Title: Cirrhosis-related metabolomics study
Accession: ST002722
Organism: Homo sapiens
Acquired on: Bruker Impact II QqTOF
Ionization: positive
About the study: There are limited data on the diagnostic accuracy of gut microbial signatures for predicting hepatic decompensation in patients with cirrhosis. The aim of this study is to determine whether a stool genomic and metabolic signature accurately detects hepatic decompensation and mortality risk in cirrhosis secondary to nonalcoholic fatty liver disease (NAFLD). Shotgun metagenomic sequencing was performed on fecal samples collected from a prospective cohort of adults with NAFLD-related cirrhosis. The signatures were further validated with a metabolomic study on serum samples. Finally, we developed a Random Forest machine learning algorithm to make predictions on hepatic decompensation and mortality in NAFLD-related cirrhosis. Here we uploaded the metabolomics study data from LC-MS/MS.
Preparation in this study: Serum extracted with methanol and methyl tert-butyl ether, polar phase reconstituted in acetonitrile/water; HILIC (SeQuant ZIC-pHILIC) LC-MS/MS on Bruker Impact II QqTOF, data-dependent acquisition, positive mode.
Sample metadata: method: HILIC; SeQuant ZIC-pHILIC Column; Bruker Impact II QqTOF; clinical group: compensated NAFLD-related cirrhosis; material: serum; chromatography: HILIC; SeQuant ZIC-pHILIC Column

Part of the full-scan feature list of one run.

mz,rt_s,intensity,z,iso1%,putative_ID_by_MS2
81.031,1058,1.6e4,1,6,
679.517,1058,9.3e3,-,-,
123.004,1061,5.9e3,-,-,
713.511,1061,4.5e3,1,15,
728.004,1078,2.7e3,-,-,
776.991,1081,7.7e3,1,29,
844.980,1081,2.9e3,-,-,
284.972,1084,4.7e4,1,9,
202.970,1084,3.8e4,1,6,
530.983,1084,2.8e4,1,15,
448.979,1084,2.8e4,1,12,
612.986,1084,1.8e4,1,15,
366.976,1084,1.3e4,1,10,
694.988,1084,1.1e4,1,25,
680.974,1084,5.0e3,1,30,
858.993,1084,4.8e3,1,37,
762.976,1084,4.0e3,1,32,
120.967,1087,4.7e4,1,3,
598.971,1087,6.1e3,1,16,
434.964,1087,5.4e3,1,14,
792.964,1087,3.8e3,1,36,
778.952,1087,3.1e3,-,-,
546.957,1090,1.4e4,1,16,
628.960,1090,1.1e4,1,18,
516.968,1090,8.0e3,1,13,
270.957,1090,5.8e3,-,-,
710.962,1090,5.6e3,1,24,
696.948,1090,3.6e3,1,32,
726.937,1090,2.7e3,-,-,
300.946,1093,1.6e4,1,9,
464.954,1093,1.2e4,1,13,
562.931,1093,6.6e3,1,14,
382.950,1093,6.4e3,-,-,
532.942,1096,6.3e3,-,-,
450.938,1096,4.9e3,1,14,
644.933,1096,4.5e3,1,22,
614.944,1096,4.1e3,1,22,
630.919,1096,3.0e3,-,-,
316.920,1099,5.4e3,-,-,
480.928,1099,5.3e3,-,-,
548.916,1099,3.8e3,-,-,
136.941,1101,6.3e4,1,3,
218.944,1101,1.4e4,-,-,
286.931,1101,3.5e3,-,-,
466.911,1101,3.0e3,-,-,
398.924,1101,3.0e3,-,-,
234.918,1104,2.8e3,-,-,
122.925,1112,5.7e3,-,-,
118.087,1307,3.7e3,-,-,C5H12NO2+
83.022,1484,7.4e3,-,-,
228.196,1692,7.7e3,1,24,C13H26NO2+
73.065,1765,3.0e3,-,-,
680.481,1940,2.7e3,-,-,
